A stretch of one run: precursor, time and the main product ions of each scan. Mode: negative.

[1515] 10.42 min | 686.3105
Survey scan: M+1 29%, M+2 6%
Product m/z    Abundance
641.5744       100
642.5782       55
134.8961       20
312.2939       18
312.2844       15
516.2868       9
116.9286       8

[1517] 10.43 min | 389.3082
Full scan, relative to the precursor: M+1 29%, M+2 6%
Product m/z    Abundance
329.2907       100

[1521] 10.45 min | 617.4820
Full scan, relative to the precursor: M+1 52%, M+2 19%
Product m/z    Abundance
601.4514       100
363.1855       89
531.3718       74
617.4798       37
532.3766       30
603.4525       27
602.4606       26
364.1866       21
126.9061       20
365.1805       17
533.3696       16

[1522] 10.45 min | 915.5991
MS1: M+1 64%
Product m/z    Abundance
915.6006       100
126.9039       72
853.4883       17

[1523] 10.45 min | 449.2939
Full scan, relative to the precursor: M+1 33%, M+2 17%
Product m/z    Abundance
363.1844       100
433.2641       64
364.1837       28
435.2578       11
434.2617       11
365.1811       8

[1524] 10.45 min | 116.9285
Product m/z    Abundance
116.9283       100
100.9260       39

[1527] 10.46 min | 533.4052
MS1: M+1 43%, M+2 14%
Product m/z    Abundance
473.3850       100
474.3875       31
475.3881       6
126.9047       2
457.3635       1
474.4202       1

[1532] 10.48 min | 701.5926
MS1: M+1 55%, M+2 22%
Product m/z    Abundance
641.5734       100
642.5776       43
643.5767       7
312.2901       6
476.2743       3
641.6273       3
313.2957       2
227.1999       2
517.2841       2
456.2697       2
540.2711       2
126.9052       2
314.2881       1
516.0763       1

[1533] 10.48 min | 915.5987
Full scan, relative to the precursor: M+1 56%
Product m/z    Abundance
915.5980       100
126.9057       78
255.2354       20
853.4889       16

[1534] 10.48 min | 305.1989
Product m/z    Abundance
219.0880       100
289.1648       33
220.0912       22
220.0800       16

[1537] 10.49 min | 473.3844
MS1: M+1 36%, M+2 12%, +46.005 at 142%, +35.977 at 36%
Product m/z    Abundance
473.3853       100
457.3556       11

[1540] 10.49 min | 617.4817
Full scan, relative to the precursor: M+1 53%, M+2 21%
Product m/z    Abundance
363.1847       100
531.3721       88
601.4507       86
617.4845       55
602.4559       41
532.3777       31
364.1891       27
533.3704       17
283.2624       13
365.1792       10
603.4551       10
570.5052       8

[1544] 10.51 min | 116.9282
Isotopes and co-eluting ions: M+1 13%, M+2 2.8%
Product m/z    Abundance
116.9285       100
100.9262       24

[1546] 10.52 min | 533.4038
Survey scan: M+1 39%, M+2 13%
Product m/z    Abundance
473.3851       100
474.3869       35
475.3866       9
126.9047       2
219.0855       2
387.2741       2
474.3550       1
457.3521       1
161.0991       1
388.2749       1

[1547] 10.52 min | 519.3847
Product m/z    Abundance
473.3853       100
474.3878       52
329.2922       11
475.3960       6

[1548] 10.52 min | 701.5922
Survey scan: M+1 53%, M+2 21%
Product m/z    Abundance
641.5725       100
642.5749       39
643.5759       14
312.2916       7
313.2980       3
496.2813       3
227.2026       2
329.2888       2
477.2742       2
644.5661       1
476.2811       1
642.2041       1

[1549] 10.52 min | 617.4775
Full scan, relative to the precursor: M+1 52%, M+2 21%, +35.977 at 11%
Product m/z    Abundance
601.4501       100
531.3698       92
363.1854       89
602.4515       38
617.4811       32
532.3726       28
364.1856       24
603.4575       23
533.3775       17
571.5179       11
138.8177       8
365.1891       8

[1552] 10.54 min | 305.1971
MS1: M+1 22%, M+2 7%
Product m/z    Abundance
219.0888       100
305.1958       44
305.2016       38
289.1682       34
289.1633       31

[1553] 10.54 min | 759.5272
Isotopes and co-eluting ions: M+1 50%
Product m/z    Abundance
116.9286       100
227.2020       71
253.2181       59
463.2925       15
228.2059       13
254.2235       11
699.5013       10
329.2845       9
329.2890       9
117.9300       9
161.1003       8
283.2654       7
114.9347       7
489.3035       7
126.9054       5
490.3101       5
253.0934       4
235.0807       4
253.0858       4
199.1709       4
253.1940       4
134.8941       3

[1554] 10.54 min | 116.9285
Product m/z    Abundance
116.9284       100
100.9262       35

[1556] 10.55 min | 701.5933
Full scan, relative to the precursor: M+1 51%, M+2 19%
Product m/z    Abundance
641.5733       100
642.5757       48
643.5754       16
312.2918       5
227.2043       3
313.2973       3
641.5253       3
477.2798       2
516.2828       2
284.9936       2
305.0029       2
496.2780       1
495.7200       1
642.5074       1

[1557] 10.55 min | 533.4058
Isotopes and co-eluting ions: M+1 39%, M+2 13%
Product m/z    Abundance
473.3848       100
474.3866       32
475.3831       6
219.0893       1
458.3679       1

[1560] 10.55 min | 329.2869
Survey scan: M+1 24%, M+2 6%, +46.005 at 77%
Product m/z    Abundance
329.2879       100
313.2573       12
311.2767       9
312.2821       5
314.2575       3
283.2633       2
312.2676       2
312.0040       2
237.1099       1

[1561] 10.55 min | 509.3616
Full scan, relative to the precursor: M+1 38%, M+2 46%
Product m/z    Abundance
433.2668       100

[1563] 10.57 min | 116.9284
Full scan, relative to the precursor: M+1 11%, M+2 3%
Product m/z    Abundance
116.9287       100
100.9258       46

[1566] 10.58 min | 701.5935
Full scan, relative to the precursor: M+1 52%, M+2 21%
Product m/z    Abundance
641.5734       100
642.5766       51
643.5755       19
312.2901       5
313.2966       1
476.2763       1
227.2000       1
358.2884       1

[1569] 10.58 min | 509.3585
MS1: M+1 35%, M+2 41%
Product m/z    Abundance
433.2571       100
364.1896       72
449.2911       67

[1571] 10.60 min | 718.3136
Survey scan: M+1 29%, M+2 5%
Product m/z    Abundance
312.2901       100
126.9058       16
249.1830       6
680.6158       6

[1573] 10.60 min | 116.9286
Product m/z    Abundance
116.9289       100
100.9255       47

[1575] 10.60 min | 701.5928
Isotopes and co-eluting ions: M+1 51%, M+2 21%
Product m/z    Abundance
641.5726       100
642.5757       47
643.5765       20
312.2906       9
496.2818       3
116.9278       3
476.2767       2
642.1476       2
456.2610       2
436.2616       2
371.3004       2
253.2163       2
227.2011       1

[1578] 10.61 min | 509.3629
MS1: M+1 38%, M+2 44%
Product m/z    Abundance
433.2640       100

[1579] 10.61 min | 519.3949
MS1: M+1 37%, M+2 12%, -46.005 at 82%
Product m/z    Abundance
473.3849       100
474.3875       26
475.3897       21
207.1384       5

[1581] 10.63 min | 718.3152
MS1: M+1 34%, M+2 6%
Product m/z    Abundance
312.2908       100
313.2942       24
126.9038       8
259.1623       8

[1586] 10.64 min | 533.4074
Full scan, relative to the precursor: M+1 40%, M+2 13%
Product m/z    Abundance
473.3849       100
474.3885       30
475.3867       7
457.3522       2
126.9043       1
474.5722       1

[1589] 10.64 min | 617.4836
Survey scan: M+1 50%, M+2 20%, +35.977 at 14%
Product m/z    Abundance
531.3712       100
601.4484       93
363.1846       86
617.4822       44
532.3738       31
364.1883       29
602.4552       22
603.4522       10
531.4059       9
363.2164       8
365.1894       8
538.3475       6

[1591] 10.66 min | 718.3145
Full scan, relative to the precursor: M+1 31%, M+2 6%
Product m/z    Abundance
312.2910       100
313.2930       8
578.2682       5
248.1845       5
701.5365       4
126.9051       4

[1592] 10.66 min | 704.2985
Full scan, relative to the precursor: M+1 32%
Product m/z    Abundance
642.5769       100
643.5752       46
641.5759       18
644.5746       10
312.2929       5
169.0855       4
702.5436       4
116.9285       3

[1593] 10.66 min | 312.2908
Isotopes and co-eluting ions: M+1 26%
Product m/z    Abundance
281.0273       100

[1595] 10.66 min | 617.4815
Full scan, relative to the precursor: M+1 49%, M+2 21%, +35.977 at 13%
Product m/z    Abundance
531.3740       100
363.1857       95
601.4500       61
602.4562       49
532.3764       42
617.4797       39
364.1913       20
533.3696       19
603.4581       12
365.1778       8
599.4801       5

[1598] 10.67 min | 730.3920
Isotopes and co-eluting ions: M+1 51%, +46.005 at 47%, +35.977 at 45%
Product m/z    Abundance
126.9048       100
669.6063       41
116.9281       20
255.2350       15
670.6135       12
683.6400       10
677.4553       10
682.6396       9
695.4204       9
697.3991       8

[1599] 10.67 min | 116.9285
Product m/z    Abundance
116.9287       100
100.9263       31

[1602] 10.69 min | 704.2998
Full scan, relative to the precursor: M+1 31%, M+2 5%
Product m/z    Abundance
642.5753       100
643.5811       34
641.5732       20
644.5737       15
312.2888       4
702.5466       3
313.2905       2

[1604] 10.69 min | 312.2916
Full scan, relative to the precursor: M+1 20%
Product m/z    Abundance
274.8789       100
312.2963       88
221.0671       75

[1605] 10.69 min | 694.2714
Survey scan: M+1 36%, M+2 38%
Product m/z    Abundance
116.9273       100
126.9068       76
218.8334       63
635.5824       58
167.0349       57
677.4442       55

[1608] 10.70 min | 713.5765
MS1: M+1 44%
Product m/z    Abundance
713.5768       100
711.4334       17

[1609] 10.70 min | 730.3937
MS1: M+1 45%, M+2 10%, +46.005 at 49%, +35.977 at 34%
Product m/z    Abundance
126.9047       100
669.6041       35
670.6071       14
682.6376       14
671.6056       11
365.1599       9
697.4069       9

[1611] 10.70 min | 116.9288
Product m/z    Abundance
116.9286       100
100.9261       53
100.6182       2

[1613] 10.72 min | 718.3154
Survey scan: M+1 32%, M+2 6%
Product m/z    Abundance
312.2916       100
313.2946       24
578.2692       3
314.2934       2
716.5915       2
254.9855       1
292.9767       1
516.6807       1
534.2844       1
292.7057       1
514.2699       1

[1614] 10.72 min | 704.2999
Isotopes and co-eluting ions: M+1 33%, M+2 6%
Product m/z    Abundance
642.5767       100
643.5731       45
641.5733       19
312.2923       11
644.5774       10
126.9072       4
313.2924       3
514.2712       3
702.5437       2

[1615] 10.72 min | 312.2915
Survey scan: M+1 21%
Product m/z    Abundance
312.2934       100
183.0136       81
264.2721       66
305.6712       53

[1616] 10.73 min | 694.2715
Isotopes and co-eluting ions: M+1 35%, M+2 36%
Product m/z    Abundance
126.9043       100
305.2114       41

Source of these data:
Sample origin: Asparagopsis taxiformis
Mass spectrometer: Bruker timsTOF
Study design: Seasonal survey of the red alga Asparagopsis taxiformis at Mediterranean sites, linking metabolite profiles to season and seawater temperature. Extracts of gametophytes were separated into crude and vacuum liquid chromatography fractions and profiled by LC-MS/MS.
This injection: time: Winter; sampling year: 2022; material: gametophyte thalli; chromatography: Reversed phase; Phenomenex Kinetex C18 (50 x 2.1mm,1.7um); site: Shikmona
Title: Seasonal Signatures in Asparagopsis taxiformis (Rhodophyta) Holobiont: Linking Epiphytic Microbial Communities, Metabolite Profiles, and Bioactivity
